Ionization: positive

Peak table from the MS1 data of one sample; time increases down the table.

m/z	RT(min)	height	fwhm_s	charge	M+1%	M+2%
131.054	0.85	4.6e1	4	-	-	-
294.133	0.85	1.8e1	2	-	-	-
177.060	0.86	6.4e1	3	-	-	-
591.036	0.89	3.9e1	3	-	-	-
325.112	0.89	1.3e1	3	-	-	-
249.033	0.90	3.7e1	4	-	-	-
513.124	0.90	2.3e1	2	-	-	-
265.017	0.91	5.3e1	7	-	-	-
161.092	0.92	6.4e1	2	-	-	-
111.042	0.92	6.0e1	2	-	-	-
1066.313	0.93	6.3e1	3	-	-	-
115.038	0.93	2.9e1	4	-	-	-
109.026	0.94	5.9e1	4	-	-	-
713.187	0.94	5.1e1	2	-	-	-
1080.264	0.94	4.3e1	3	-	-	-
784.205	0.94	3.8e1	3	-	-	-
448.165	0.94	2.8e1	5	-	-	-
259.086	0.95	4.3e1	4	-	-	-
219.093	0.95	4.3e1	4	-	-	-
204.086	0.95	3.1e1	4	-	-	-
305.135	0.95	2.4e1	5	-	-	-
836.123	0.96	6.2e1	5	-	-	-
152.058	0.96	3.8e1	2	-	-	-
354.105	0.96	3.6e1	4	-	-	-
370.082	0.96	3.3e1	3	-	-	-
112.052	0.96	3.1e1	3	-	-	-
294.007	0.96	2.5e1	5	-	-	-
741.154	0.96	2.1e1	3	-	-	-
837.120	0.96	6.7e1	3	-	-	-
525.155	0.96	6.2e1	4	2	49	-
134.044	0.96	5.3e1	5	-	-	-
805.176	0.96	3.0e1	5	-	-	-
304.146	0.96	1.1e1	5	-	-	-
859.115	0.97	5.8e1	4	-	-	-
775.125	0.97	3.9e1	3	-	-	-
503.204	0.97	3.9e1	3	-	-	-
157.015	0.97	2.7e1	6	-	-	-
495.007	0.98	4.8e1	4	-	-	-
306.010	0.98	2.8e1	6	-	-	-
839.134	0.98	2.5e1	3	-	-	-
233.979	0.98	2.0e1	4	-	-	-
258.104	0.98	1.2e1	4	-	-	-
306.003	0.99	3.1e1	7	-	-	-
463.060	1.00	3.1e1	6	-	-	-
157.012	1.01	2.4e1	13	-	-	-
397.036	1.02	2.3e1	3	-	-	-
315.915	1.02	1.7e1	5	-	-	-
349.993	1.03	1.3e1	6	-	-	-
531.071	1.04	4.2e1	3	-	-	-
233.975	1.04	2.2e1	4	-	-	-
115.040	1.07	1.9e1	10	-	-	-
158.960	1.07	1.9e1	3	-	-	-
277.032	1.08	5.1e1	4	-	-	-
134.042	1.08	2.2e1	6	-	-	-
129.014	1.08	1.4e1	7	-	-	-
326.970	1.08	1.2e1	3	-	-	-
185.009	1.09	4.3e1	4	-	-	-
231.962	1.09	2.7e1	9	-	-	-
516.994	1.09	1.2e1	3	-	-	-
321.963	1.10	4.8e1	8	-	-	-
205.953	1.10	4.7e1	8	-	-	-
324.963	1.10	2.5e1	5	-	-	-
149.045	1.10	1.3e1	6	-	-	-
205.950	1.11	3.9e1	9	-	-	-
322.969	1.12	5.7e1	8	-	-	-
348.065	1.12	2.6e1	4	-	-	-
361.992	1.12	2.1e1	3	-	-	-
139.037	1.13	2.6e1	7	-	-	-
147.075	1.13	2.4e1	5	-	-	-
531.054	1.13	1.7e1	7	-	-	-
276.118	1.15	5.6e1	5	-	-	-
325.042	1.16	3.4e1	3	-	-	-
134.047	1.16	1.4e1	5	-	-	-
396.027	1.18	2.8e1	7	-	-	-
114.077	1.19	1.2e1	7	-	-	-
130.962	1.20	2.3e1	10	-	-	-
514.126	1.20	1.3e1	5	-	-	-
277.104	1.23	5.4e1	2	-	-	-
158.964	1.23	3.9e1	8	-	-	-
275.995	1.27	3.5e1	5	-	-	-
396.038	1.27	3.2e1	9	-	-	-
460.199	1.28	2.0e1	3	-	-	-
148.058	1.29	3.0e1	10	-	-	-
157.014	1.29	2.3e1	5	-	-	-
145.960	1.29	2.1e1	4	-	-	-
127.039	1.29	2.0e1	7	-	-	-
139.036	1.29	1.5e1	2	-	-	-
101.025	1.29	1.6e1	4	-	-	-
277.027	1.30	6.4e1	5	-	-	-
136.062	1.30	4.7e1	4	-	-	-
115.038	1.30	2.8e1	5	-	-	-
146.090	1.31	6.6e1	2	-	-	-
124.042	1.32	2.0e1	3	-	-	-
130.967	1.34	3.6e1	18	-	-	-
128.952	1.34	3.6e1	6	-	-	-
143.959	1.34	2.2e1	8	-	-	-
141.958	1.36	5.9e1	16	-	-	-
242.991	1.36	4.2e1	5	-	-	-
169.013	1.36	3.9e1	6	-	-	-
104.107	1.36	2.3e1	4	-	-	-
129.018	1.36	1.4e1	6	-	-	-
115.043	1.37	1.6e1	8	-	-	-
157.011	1.39	1.9e1	8	-	-	-
433.962	1.40	1.5e1	4	-	-	-
104.052	1.40	3.1e1	5	-	-	-
261.058	1.40	1.4e1	3	-	-	-
191.017	1.41	2.1e1	5	-	-	-
303.964	1.42	1.8e1	5	-	-	-
283.949	1.42	1.7e1	4	-	-	-
175.024	1.42	1.6e1	5	-	-	-
148.062	1.46	1.8e1	6	-	-	-
123.053	1.46	1.5e1	6	-	-	-
405.982	1.47	4.7e1	4	-	-	-
123.006	1.47	1.3e1	5	-	-	-
285.947	1.47	1.3e1	4	-	-	-
222.058	1.48	6.0e1	5	-	-	-
125.022	1.48	5.3e1	4	-	-	-
143.033	1.48	5.3e1	4	-	-	-
113.022	1.48	5.1e1	4	-	-	-
227.016	1.48	3.7e1	4	-	-	-
247.127	1.48	3.7e1	2	-	-	-
452.988	1.48	2.5e1	3	-	-	-
157.014	1.49	6.0e1	3	-	-	-
230.988	1.49	4.1e1	6	-	-	-
189.123	1.49	3.5e1	3	-	-	-
442.977	1.49	3.0e1	3	-	-	-
391.979	1.49	2.9e1	6	-	-	-
291.954	1.49	2.6e1	6	-	-	-
187.108	1.49	2.5e1	4	-	-	-
189.041	1.49	1.6e1	8	-	-	-
492.895	1.49	1.2e1	4	-	-	-
335.944	1.50	4.7e1	6	-	-	-
175.021	1.50	4.6e1	5	-	-	-
406.144	1.50	4.5e1	2	-	-	-
293.579	1.50	1.3e1	4	-	-	-
210.061	1.50	1.3e1	3	-	-	-
245.951	1.50	1.2e1	5	-	-	-
215.016	1.51	4.9e1	4	-	-	-
147.028	1.51	3.6e1	5	-	-	-
193.030	1.51	1.5e1	3	-	-	-
264.962	1.51	1.1e1	4	-	-	-
229.154	1.51	5.6e1	5	-	-	-
256.133	1.51	2.9e1	6	-	-	-
229.149	1.52	5.0e1	5	-	-	-
158.960	1.56	6.6e1	9	-	-	-
135.946	1.56	1.1e1	6	-	-	-
256.124	1.57	3.2e1	4	-	-	-
130.048	1.58	4.3e1	4	-	-	-
113.963	1.60	4.3e1	11	-	-	-
211.962	1.61	2.9e1	4	-	-	-
130.965	1.62	3.5e1	11	-	-	-
182.080	1.67	1.8e1	8	-	-	-
114.076	1.67	1.3e1	3	-	-	-
124.050	1.67	2.3e1	3	-	-	-
113.966	1.71	3.1e1	6	-	-	-
323.084	1.71	2.0e1	6	-	-	-
121.062	1.71	1.8e1	3	-	-	-
322.582	1.73	2.8e1	6	-	-	-
121.067	1.73	1.4e1	4	-	-	-
117.935	1.73	2.1e1	8	-	-	-
114.072	1.73	1.5e1	3	-	-	-
145.929	1.74	3.0e1	7	-	-	-
143.959	1.74	2.8e1	17	-	-	-
128.951	1.75	5.0e1	18	-	-	-
330.058	1.77	2.3e1	3	-	-	-
114.970	1.78	2.0e1	11	-	-	-
514.133	1.81	3.0e1	5	-	-	-
186.956	1.81	2.1e1	8	-	-	-
229.153	1.84	6.1e1	5	-	-	-
130.967	1.84	4.5e1	22	-	-	-
145.043	1.84	1.7e1	4	-	-	-
159.957	1.84	1.1e1	4	-	-	-
229.157	1.85	5.1e1	4	-	-	-
123.044	1.87	6.0e1	4	-	-	-
130.050	1.87	5.7e1	5	-	-	-
147.043	1.87	5.4e1	3	-	-	-
538.125	1.87	4.8e1	3	-	-	-
166.059	1.87	4.4e1	3	-	-	-
119.049	1.87	3.8e1	2	-	-	-
668.075	1.87	1.4e1	4	-	-	-
615.151	1.88	5.0e1	3	-	-	-
298.571	1.88	4.2e1	4	-	-	-
289.973	1.89	4.9e1	3	1	15	-
409.073	1.89	2.1e1	3	-	-	-
259.043	1.89	1.7e1	3	-	-	-
159.028	1.89	2.8e1	5	-	-	-
217.952	1.89	2.8e1	4	-	-	-
219.048	1.89	2.1e1	4	-	-	-
152.060	1.90	3.4e1	4	-	-	-
128.950	1.94	4.1e1	6	-	-	-
349.074	1.94	3.3e1	4	-	-	-
145.934	1.94	1.8e1	6	-	-	-
133.107	1.95	3.9e1	3	-	-	-
143.959	1.98	2.2e1	3	-	-	-
111.021	2.00	1.5e1	4	-	-	-
233.144	2.01	3.2e1	2	-	-	-
115.966	2.01	1.3e1	9	-	-	-
193.126	2.03	2.3e1	3	-	-	-
116.070	2.03	2.1e1	4	-	-	-
258.143	2.03	1.8e1	4	-	-	-
133.105	2.05	6.1e1	4	-	-	-
229.159	2.05	1.7e1	3	-	-	-
186.078	2.05	1.6e1	2	-	-	-
112.959	2.08	1.2e1	3	-	-	-
261.148	2.10	2.5e1	4	-	-	-
184.065	2.11	2.3e1	4	-	-	-
130.968	2.12	6.2e1	6	-	-	-
111.020	2.12	1.7e1	3	-	-	-
115.961	2.13	1.7e1	4	-	-	-
156.024	2.13	1.4e1	2	-	-	-
143.958	2.14	1.6e1	3	-	-	-
112.962	2.14	1.5e1	6	-	-	-
130.966	2.16	6.3e1	3	-	-	-
143.961	2.19	1.6e1	9	-	-	-
114.972	2.20	2.1e1	14	-	-	-
150.055	2.22	1.9e1	3	-	-	-
111.022	2.22	1.9e1	3	-	-	-
130.969	2.24	6.2e1	4	-	-	-
306.042	2.26	2.3e1	3	-	-	-
151.099	2.27	1.9e1	4	-	-	-
206.099	2.27	1.5e1	2	-	-	-
115.962	2.28	1.4e1	6	-	-	-
111.018	2.29	1.5e1	7	-	-	-
141.959	2.30	5.9e1	20	-	-	-
111.981	2.30	1.4e1	3	-	-	-
114.074	2.31	1.1e1	4	-	-	-
128.952	2.34	6.5e1	65	-	-	-
374.107	2.36	4.7e1	2	-	-	-
114.972	2.37	1.5e1	6	-	-	-
318.166	2.39	2.2e1	4	-	-	-
117.933	2.40	1.4e1	5	-	-	-
100.508	2.42	1.6e1	7	-	-	-
143.955	2.43	1.4e1	5	-	-	-
121.086	2.43	1.2e1	3	-	-	-
115.966	2.45	1.3e1	4	-	-	-
247.126	2.46	4.1e1	4	-	-	-
186.957	2.47	4.3e1	13	-	-	-
111.021	2.49	2.3e1	9	-	-	-
189.956	2.51	4.2e1	4	1	17	-
247.961	2.52	6.6e1	2	-	-	-
243.985	2.52	1.7e1	4	-	-	-
143.963	2.54	1.3e1	3	-	-	-
149.061	2.55	3.2e1	3	-	-	-
107.049	2.55	1.2e1	3	-	-	-
131.047	2.55	3.7e1	3	-	-	-
156.970	2.57	1.7e1	9	-	-	-
188.035	2.57	1.7e1	3	-	-	-
745.367	2.59	1.1e1	4	-	-	-
115.968	2.60	1.8e1	10	-	-	-
295.119	2.62	1.8e1	4	-	-	-
371.012	2.65	2.0e1	3	-	-	-
155.027	2.66	1.8e1	3	-	-	-
227.102	2.66	1.8e1	5	-	-	-
115.964	2.68	1.5e1	9	-	-	-
159.963	2.68	1.3e1	7	-	-	-
100.505	2.70	1.3e1	3	-	-	-
202.107	2.71	2.7e1	4	-	-	-
112.015	2.71	1.3e1	6	-	-	-
112.961	2.72	1.9e1	3	-	-	-
281.150	2.73	2.1e1	4	-	-	-
171.991	2.76	1.1e1	4	-	-	-
169.978	2.77	1.3e1	7	-	-	-
274.180	2.77	1.2e1	3	-	-	-
159.027	2.78	2.2e1	3	-	-	-
117.937	2.78	1.9e1	4	-	-	-
331.006	2.79	2.4e1	3	-	-	-
186.956	2.81	5.0e1	16	-	-	-
100.509	2.84	1.2e1	10	-	-	-
203.137	2.85	6.2e1	3	-	-	-
159.026	2.85	3.0e1	2	-	-	-
145.931	2.86	2.1e1	8	-	-	-
111.982	2.87	2.0e1	8	-	-	-
114.072	2.87	1.3e1	4	-	-	-
141.959	2.88	6.3e1	25	-	-	-
158.009	2.88	1.2e1	4	-	-	-
111.018	2.89	3.6e1	26	-	-	-
159.961	2.91	1.4e1	3	-	-	-
314.181	2.93	2.2e1	3	-	-	-
159.967	2.98	1.7e1	5	-	-	-
112.954	2.99	1.4e1	3	-	-	-
171.991	3.01	1.2e1	3	-	-	-
298.096	3.03	6.7e1	3	-	-	-
114.971	3.04	1.7e1	4	-	-	-
112.016	3.04	1.4e1	13	-	-	-
217.070	3.05	2.6e1	3	-	-	-
206.046	3.06	1.2e1	4	-	-	-
229.156	3.10	4.2e1	3	-	-	-
112.018	3.15	1.5e1	6	-	-	-
332.173	3.16	1.5e1	5	-	-	-
156.964	3.16	1.1e1	5	-	-	-
223.110	3.18	2.5e1	3	-	-	-
114.973	3.18	1.4e1	5	-	-	-
112.960	3.19	1.7e1	3	-	-	-
154.992	3.19	1.2e1	2	-	-	-
145.924	3.20	1.7e1	3	-	-	-
113.058	3.22	1.7e1	2	-	-	-
111.982	3.23	1.8e1	4	-	-	-
376.168	3.23	1.2e1	2	-	-	-
237.119	3.25	2.8e1	3	-	-	-
117.937	3.25	1.5e1	4	-	-	-
143.958	3.29	1.4e1	6	-	-	-
359.228	3.30	6.3e1	3	-	-	-
156.968	3.30	1.4e1	5	-	-	-
112.014	3.32	1.5e1	8	-	-	-
141.961	3.34	5.2e1	9	-	-	-
727.218	3.34	1.3e1	6	-	-	-
730.167	3.37	3.7e1	4	-	-	-
128.951	3.37	6.3e1	39	-	-	-
186.956	3.37	4.7e1	24	-	-	-
169.980	3.37	1.1e1	7	-	-	-
159.964	3.38	1.7e1	9	-	-	-
114.972	3.41	1.6e1	8	-	-	-
169.973	3.41	1.1e1	4	1	18	-
117.935	3.43	1.5e1	4	-	-	-
141.959	3.46	5.9e1	36	-	-	-
147.042	3.46	1.8e1	3	-	-	-
157.998	3.48	1.1e1	7	-	-	-
145.927	3.51	2.1e1	4	-	-	-
100.509	3.53	1.5e1	18	-	-	-
186.959	3.54	4.6e1	5	-	-	-
112.018	3.54	1.4e1	6	-	-	-
594.810	3.54	1.1e1	3	-	-	-
169.979	3.56	1.7e1	5	-	-	-
112.961	3.57	1.9e1	4	-	-	-
158.002	3.58	1.3e1	3	-	-	-
139.984	3.58	1.1e1	5	-	-	-
634.069	3.59	3.9e1	4	-	-	-
613.134	3.60	6.8e1	3	-	-	-
607.595	3.60	5.0e1	3	-	-	-
680.058	3.60	4.2e1	4	-	-	-
604.125	3.60	2.1e1	3	-	-	-
603.135	3.61	6.1e1	3	-	-	-
675.080	3.61	1.5e1	3	-	-	-
112.014	3.64	1.8e1	11	-	-	-
111.981	3.64	1.7e1	4	-	-	-
112.956	3.64	1.6e1	9	-	-	-
177.054	3.65	6.0e1	3	-	-	-
186.961	3.65	4.0e1	5	-	-	-
449.104	3.67	5.3e1	3	1	29	-
467.111	3.67	3.9e1	5	-	-	-
110.020	3.69	1.3e1	6	-	-	-
159.964	3.69	1.1e1	6	-	-	-
401.158	3.70	2.8e1	4	-	-	-
156.963	3.70	1.2e1	5	-	-	-
437.197	3.71	3.4e1	3	-	-	-
406.152	3.72	1.9e1	4	-	-	-
143.956	3.73	1.5e1	7	-	-	-
158.006	3.73	1.2e1	4	-	-	-
113.964	3.74	6.7e1	131	-	-	-
111.018	3.75	4.2e1	57	-	-	-
182.962	3.75	1.1e1	6	-	-	-
112.961	3.76	1.7e1	8	-	-	-
115.960	3.76	1.5e1	7	-	-	-
111.981	3.78	2.0e1	10	-	-	-
110.016	3.79	1.3e1	4	-	-	-
565.158	3.79	1.2e1	2	-	-	-
579.134	3.80	4.7e1	3	-	-	-
635.071	3.80	4.4e1	4	-	-	-
681.071	3.80	3.7e1	5	-	-	-
1214.189	3.81	4.7e1	2	-	-	-
609.113	3.81	2.2e1	5	-	-	-
924.629	3.81	1.7e1	3	-	-	-
112.016	3.81	2.1e1	13	-	-	-
186.957	3.83	4.2e1	11	-	-	-
406.164	3.83	2.9e1	4	-	-	-
408.182	3.85	1.1e1	4	-	-	-
597.153	3.86	3.0e1	7	-	-	-
634.561	3.86	2.2e1	5	-	-	-
1217.204	3.86	1.9e1	2	-	-	-
600.609	3.86	1.8e1	4	-	-	-
440.116	3.87	2.9e1	3	-	-	-
908.130	3.87	1.2e1	3	-	-	-
625.160	3.88	1.5e1	4	-	-	-
618.068	3.89	5.2e1	6	-	-	-
591.601	3.89	3.1e1	3	-	-	-
660.119	3.90	1.5e1	5	-	-	-
1229.230	3.91	2.4e1	2	-	-	-
111.987	3.92	1.9e1	3	-	-	-
1222.319	3.92	4.5e1	2	-	-	-
669.074	3.92	1.3e1	4	-	-	-
641.108	3.93	1.1e1	3	-	-	-
145.929	3.94	1.8e1	6	-	-	-
758.208	3.97	2.2e1	4	-	-	-
110.019	3.97	1.6e1	14	-	-	-
114.972	3.97	1.8e1	3	-	-	-
159.963	3.97	1.3e1	11	-	-	-
291.179	3.98	3.9e1	3	-	-	-
111.021	3.98	3.7e1	4	-	-	-
186.958	3.99	4.2e1	3	-	-	-
115.965	3.99	1.9e1	6	-	-	-
128.953	4.00	6.0e1	13	-	-	-
112.959	4.00	2.0e1	8	-	-	-
112.015	4.00	1.7e1	9	-	-	-
141.957	4.01	5.1e1	15	-	-	-
207.136	4.01	1.5e1	3	-	-	-
309.067	4.01	1.1e1	6	-	-	-
186.954	4.03	4.3e1	8	-	-	-
353.048	4.03	3.7e1	4	-	-	-
111.984	4.03	2.2e1	9	-	-	-
128.954	4.06	5.7e1	4	-	-	-
